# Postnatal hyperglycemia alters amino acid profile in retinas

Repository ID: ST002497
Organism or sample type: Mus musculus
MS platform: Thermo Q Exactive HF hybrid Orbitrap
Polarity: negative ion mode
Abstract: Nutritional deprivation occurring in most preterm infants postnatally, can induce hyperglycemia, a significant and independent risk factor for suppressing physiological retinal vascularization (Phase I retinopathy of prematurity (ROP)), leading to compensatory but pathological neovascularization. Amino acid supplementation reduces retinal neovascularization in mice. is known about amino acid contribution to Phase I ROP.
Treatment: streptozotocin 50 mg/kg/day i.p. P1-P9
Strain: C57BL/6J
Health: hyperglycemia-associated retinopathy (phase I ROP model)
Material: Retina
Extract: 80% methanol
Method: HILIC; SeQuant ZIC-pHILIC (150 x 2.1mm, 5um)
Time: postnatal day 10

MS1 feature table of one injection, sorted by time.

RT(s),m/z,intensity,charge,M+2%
890,91.039,2.3e4,-,-
890,272.904,1.8e4,-,-
890,218.913,1.7e4,-,-
890,178.912,1.7e4,-,-
891,152.916,8.6e4,-,-
891,292.895,5.7e4,-,-
891,79.956,4.3e4,-,-
891,198.918,3.2e4,-,-
891,259.839,2.8e4,-,-
891,236.883,2.1e4,-,-
891,222.856,2.0e4,-,-
891,217.908,1.6e4,-,-
893,138.969,1.4e5,1,-
893,450.791,2.4e4,-,-
893,248.973,1.8e4,-,-
894,456.808,4.9e4,-,-
894,180.942,3.1e4,-,-
894,316.872,2.4e4,-,-
894,96.924,2.0e4,-,-
894,290.967,1.8e4,-,-
894,94.996,1.6e4,-,-
895,96.976,5.1e4,-,-
895,232.883,2.6e4,-,-
895,330.851,2.6e4,-,-
895,254.856,2.2e4,-,-
896,238.891,5.6e4,-,-
896,196.884,3.8e4,-,-
896,434.835,2.5e4,-,-
896,352.833,1.8e4,-,-
898,336.868,4.0e4,-,-
898,94.963,2.4e4,-,-
898,96.950,2.1e4,-,-
898,456.817,1.7e4,-,-
899,216.918,1.1e5,-,-
899,270.925,8.1e4,-,-
899,360.024,3.2e4,-,-
899,260.873,2.0e4,-,-
899,91.005,1.8e4,-,-
899,254.865,1.7e4,-,-
901,158.933,9.6e4,-,-
901,293.997,6.7e4,-,-
901,238.900,4.8e4,-,-
901,371.974,2.6e4,-,-
901,260.883,1.8e4,-,-
902,191.067,1.4e5,-,-
902,372.970,1.2e5,1,-
902,192.909,2.6e4,-,-
902,224.906,2.6e4,-,-
902,254.991,2.5e4,-,-
902,314.895,1.8e4,-,-
903,310.969,3.6e4,-,-
903,262.056,3.4e4,-,-
905,190.972,1.5e5,1,-
905,338.988,9.9e4,-,-
905,217.015,1.6e4,-,-
906,106.040,4.8e4,-,-
906,336.877,1.8e4,-,-
907,213.001,8.4e4,1,-
907,87.008,6.2e4,-,-
907,96.985,1.8e4,-,-
907,91.036,1.7e4,-,-
909,604.070,7.2e4,1,-
909,80.964,6.7e4,-,-
909,310.978,3.1e4,-,-
909,234.983,3.0e4,-,-
909,246.977,2.3e4,-,-
909,332.960,2.0e4,-,-
909,301.531,1.7e4,-,-
910,205.034,4.2e4,-,-
910,93.018,4.1e4,-,-
910,194.026,1.7e4,-,-
913,190.970,1.2e5,-,-
913,231.030,2.2e4,-,-
916,118.950,4.7e4,-,-
917,93.018,3.8e4,-,-
918,231.031,3.8e4,2,-
918,484.049,3.7e4,-,-
920,368.999,3.2e4,-,-
921,107.035,7.8e4,-,-
921,216.928,5.3e4,-,-
921,194.945,4.6e4,-,-
921,109.040,4.2e4,-,-
921,98.966,2.6e4,-,-
921,145.051,1.9e4,-,-
921,132.056,1.8e4,-,-
922,174.946,9.0e4,-,-
922,369.590,1.7e4,-,-
924,740.188,1.8e4,1,-
924,304.078,1.6e4,-,-
925,191.066,8.7e4,-,-
925,91.038,1.7e4,-,-
927,190.971,7.7e4,-,-
927,93.018,3.9e4,-,-
927,196.928,2.6e4,-,-
929,191.067,7.9e4,-,-
929,190.972,6.5e4,-,-
931,252.924,2.0e4,-,-
935,93.018,3.5e4,-,-
935,154.965,3.1e4,-,-
935,161.008,2.6e4,-,-
936,117.018,8.3e4,-,-
938,114.935,5.0e4,-,-
938,422.087,3.1e4,-,-
938,180.951,3.0e4,-,-
938,238.910,2.7e4,-,-
939,94.996,2.6e4,-,-
942,190.970,4.4e4,-,-
943,124.006,1.2e5,-,-
943,152.926,5.2e4,-,-
948,304.061,5.2e4,1,-
948,260.892,2.8e4,-,-
950,216.918,2.8e4,-,-
952,94.963,2.5e4,-,-
952,94.996,2.4e4,-,-
953,147.029,5.3e4,-,-
953,91.039,1.6e4,-,-
956,114.935,4.8e4,-,-
956,93.018,3.9e4,-,-
956,191.067,3.8e4,-,-
959,136.961,4.0e4,-,-
960,106.040,7.9e4,-,-
960,107.035,2.5e4,-,-
960,91.037,1.6e4,-,-
961,248.023,6.3e4,1,-
961,94.996,2.6e4,-,-
963,601.010,1.7e4,-,-
966,579.028,1.1e5,1,-
966,98.966,2.0e4,-,-
967,191.068,2.0e4,-,-
970,196.928,2.6e4,-,-
970,208.934,2.2e4,-,-
970,254.015,1.6e4,-,-
971,201.135,4.8e4,1,-
971,240.870,4.5e4,-,-
971,521.984,4.4e4,1,-
971,116.982,2.8e4,-,-
971,234.872,2.5e4,-,-
972,238.870,3.3e4,-,-
972,237.871,3.3e4,-,-
972,175.024,3.0e4,-,-
972,236.870,1.8e4,-,-
974,114.935,5.2e4,-,-
974,239.871,1.7e4,-,-
975,154.946,5.7e4,-,-
975,98.966,2.3e4,-,-
978,170.996,1.8e4,-,-
979,158.943,1.2e5,-,-
981,232.924,4.6e4,-,-
981,264.908,3.2e4,-,-
981,94.962,2.6e4,-,-
982,224.915,7.7e4,-,-
982,94.992,4.4e4,-,-
982,294.903,2.0e4,-,-
984,122.966,6.0e4,-,-
984,98.966,2.2e4,-,-
985,235.953,9.4e4,-,-
985,192.919,5.6e4,-,-
986,258.891,4.4e4,-,-
986,91.039,1.7e4,-,-
990,140.977,1.8e4,-,-
992,91.039,1.7e4,-,-
993,162.959,1.2e5,-,-
993,196.928,2.6e4,-,-
993,346.845,1.9e4,-,-
995,93.018,3.9e4,-,-
995,94.996,2.6e4,-,-
996,228.931,7.3e4,-,-
996,280.873,2.8e4,-,-
996,328.879,2.5e4,-,-
996,98.966,2.2e4,-,-
996,206.949,1.9e4,-,-
996,146.965,1.9e4,-,-
997,96.976,7.7e4,-,-
997,184.967,6.8e4,-,-
997,173.957,4.8e4,-,-
997,236.921,1.9e4,-,-
999,94.996,2.7e4,-,-
1000,222.914,8.9e4,-,-
1000,188.939,7.1e4,-,-
1000,166.956,4.2e4,-,-
1000,93.018,3.7e4,-,-
1001,262.907,4.8e4,-,-
1001,174.954,3.3e4,-,-
1001,134.972,2.1e4,-,-
1001,196.935,2.0e4,-,-
1001,194.939,1.6e4,-,-
1003,98.966,2.2e4,-,-
1004,313.931,2.4e4,-,-
1009,194.905,1.2e5,-,-
1009,118.917,1.7e4,-,-
1010,94.996,2.3e4,-,-
1010,195.905,2.0e4,-,-
1011,91.039,1.7e4,-,-
1013,160.028,7.1e4,-,-
1013,213.184,2.5e4,-,-
1014,191.066,3.3e4,-,-
1014,361.017,2.5e4,-,-
1014,94.996,2.3e4,-,-
1016,440.021,5.8e4,-,-
1016,114.935,5.8e4,-,-
